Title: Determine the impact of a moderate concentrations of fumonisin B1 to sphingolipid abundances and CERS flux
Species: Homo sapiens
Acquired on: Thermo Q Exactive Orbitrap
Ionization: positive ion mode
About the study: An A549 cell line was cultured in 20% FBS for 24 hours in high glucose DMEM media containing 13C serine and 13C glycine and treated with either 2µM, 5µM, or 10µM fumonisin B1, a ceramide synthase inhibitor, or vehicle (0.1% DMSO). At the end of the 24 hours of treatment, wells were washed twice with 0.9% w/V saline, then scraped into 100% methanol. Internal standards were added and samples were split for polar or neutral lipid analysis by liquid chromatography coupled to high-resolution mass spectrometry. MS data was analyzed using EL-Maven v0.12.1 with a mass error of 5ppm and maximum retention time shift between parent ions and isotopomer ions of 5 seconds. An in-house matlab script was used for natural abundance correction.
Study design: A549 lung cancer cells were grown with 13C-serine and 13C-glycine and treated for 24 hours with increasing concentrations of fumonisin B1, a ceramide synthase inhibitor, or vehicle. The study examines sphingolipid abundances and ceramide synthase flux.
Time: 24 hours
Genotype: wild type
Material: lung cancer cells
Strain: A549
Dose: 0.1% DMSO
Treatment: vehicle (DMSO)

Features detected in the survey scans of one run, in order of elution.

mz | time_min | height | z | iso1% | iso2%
1397.948 | 15.09 | 6.9e5 | 1 | 84 | 47
799.679 | 15.09 | 3.8e5 | 1 | 52 | -
885.780 | 15.09 | 2.7e5 | - | - | -
1419.931 | 15.09 | 2.4e5 | 1 | 80 | -
899.748 | 15.09 | 2.0e5 | 1 | 68 | -
1392.993 | 15.10 | 1.3e6 | 1 | 91 | 43
1375.966 | 15.10 | 4.3e5 | 1 | 75 | 37
1435.963 | 15.10 | 3.1e5 | 1 | 83 | 44
1413.981 | 15.11 | 1.9e5 | - | - | -
873.695 | 15.12 | 3.5e5 | 1 | 73 | 23
523.473 | 15.12 | 2.9e5 | - | - | -
906.759 | 15.12 | 2.5e5 | - | - | -
1431.008 | 15.12 | 5.7e5 | 1 | 89 | 44
870.746 | 15.12 | 5.5e5 | - | - | -
953.835 | 15.14 | 3.1e5 | - | - | -
1475.986 | 15.18 | 1.9e5 | 1 | 49 | -
856.716 | 15.19 | 2.1e5 | 1 | 54 | -
1453.000 | 15.20 | 2.0e5 | - | - | -
820.849 | 15.22 | 1.7e5 | 1 | 59 | -
901.806 | 15.23 | 1.3e6 | 1 | 34 | -
1473.979 | 15.23 | 4.1e5 | 1 | 100 | -
1461.918 | 15.23 | 1.6e5 | - | - | -
1469.023 | 15.24 | 9.2e5 | 1 | 91 | 46
886.727 | 15.24 | 5.9e5 | - | - | -
575.504 | 15.24 | 5.1e5 | 1 | 40 | -
1445.945 | 15.25 | 9.3e5 | - | - | -
1440.938 | 15.25 | 2.6e5 | - | - | -
1401.982 | 15.26 | 1.9e6 | 1 | 82 | 42
1467.927 | 15.26 | 4.4e5 | 1 | 96 | 50
887.730 | 15.26 | 3.2e5 | - | - | -
905.758 | 15.26 | 2.8e5 | - | - | -
1446.948 | 15.27 | 9.1e5 | - | - | -
745.669 | 15.27 | 5.7e5 | - | - | -
740.713 | 15.27 | 2.2e5 | 1 | 48 | -
912.743 | 15.28 | 2.5e5 | - | - | -
595.554 | 15.29 | 3.7e5 | - | - | -
1439.934 | 15.29 | 2.2e5 | - | - | -
898.789 | 15.31 | 2.0e6 | - | - | -
699.596 | 15.31 | 9.1e5 | 1 | 48 | -
896.844 | 15.31 | 5.9e5 | - | - | -
749.621 | 15.31 | 2.9e5 | 1 | 62 | 22
744.666 | 15.32 | 9.7e5 | - | - | -
594.551 | 15.32 | 8.2e5 | - | - | -
608.567 | 15.32 | 3.4e5 | 1 | 45 | -
915.766 | 15.32 | 2.4e5 | - | - | -
746.673 | 15.32 | 2.0e5 | - | - | -
892.828 | 15.33 | 5.3e5 | - | - | -
721.578 | 15.33 | 1.7e5 | 1 | 63 | -
899.792 | 15.35 | 1.1e6 | - | - | -
914.764 | 15.35 | 3.7e5 | - | - | -
962.818 | 15.35 | 2.9e5 | 1 | 66 | 33
1458.027 | 15.35 | 2.4e5 | - | - | -
994.787 | 15.38 | 3.2e5 | 1 | 74 | 26
744.593 | 15.38 | 1.6e5 | 1 | 47 | -
1457.024 | 15.39 | 2.5e5 | - | - | -
732.618 | 15.40 | 1.9e5 | 1 | 53 | -
1461.978 | 15.40 | 1.6e5 | - | - | -
874.787 | 15.44 | 7.1e5 | - | - | -
662.672 | 15.50 | 1.0e6 | 1 | 44 | 10
680.683 | 15.50 | 7.7e5 | 1 | 44 | 11
601.519 | 15.50 | 3.2e5 | - | - | -
700.657 | 15.50 | 2.5e5 | - | - | -
810.792 | 15.50 | 2.5e5 | - | - | -
701.662 | 15.50 | 2.0e5 | - | - | -
1471.961 | 15.51 | 1.1e6 | 1 | 85 | 50
1493.943 | 15.51 | 4.4e5 | 1 | 86 | 51
875.790 | 15.51 | 4.4e5 | - | - | -
702.665 | 15.51 | 4.3e5 | 1 | 51 | -
678.676 | 15.51 | 3.9e5 | 1 | 65 | -
661.669 | 15.51 | 3.8e5 | - | - | -
1495.039 | 15.51 | 2.7e5 | 1 | 79 | 42
537.525 | 15.51 | 1.8e5 | 1 | 32 | -
1427.998 | 15.52 | 1.9e6 | 1 | 96 | 45
660.666 | 15.52 | 5.3e5 | - | - | -
1407.009 | 15.52 | 2.9e5 | 1 | 93 | 48
1487.933 | 15.52 | 1.6e5 | 1 | 90 | 51
1465.950 | 15.53 | 2.7e5 | 1 | 81 | -
584.562 | 15.53 | 3.3e5 | - | - | -
888.802 | 15.54 | 7.3e5 | 1 | 64 | -
684.614 | 15.55 | 5.3e5 | 1 | 45 | -
1286.860 | 15.55 | 3.8e5 | 1 | 101 | -
636.666 | 15.55 | 3.1e5 | - | - | -
860.702 | 15.56 | 5.1e5 | - | - | -
945.775 | 15.56 | 3.0e5 | 1 | 40 | -
971.748 | 15.56 | 1.9e5 | - | - | -
589.518 | 15.56 | 1.7e5 | 1 | 36 | -
585.565 | 15.56 | 1.6e5 | - | - | -
859.699 | 15.57 | 3.3e5 | - | - | -
957.779 | 15.57 | 2.4e5 | - | - | -
1285.861 | 15.57 | 2.1e5 | - | - | -
694.650 | 15.58 | 4.4e5 | 1 | 63 | -
897.712 | 15.58 | 1.7e5 | - | - | -
338.342 | 15.59 | 2.1e5 | - | - | -
941.805 | 15.59 | 2.0e5 | 1 | 72 | -
858.696 | 15.60 | 4.7e5 | - | - | -
1288.360 | 15.60 | 3.1e5 | - | - | -
861.705 | 15.60 | 2.5e5 | 1 | 27 | -
899.711 | 15.60 | 9.1e5 | - | - | -
955.773 | 15.60 | 7.2e5 | 1 | 60 | -
949.887 | 15.60 | 6.0e5 | 1 | 26 | -
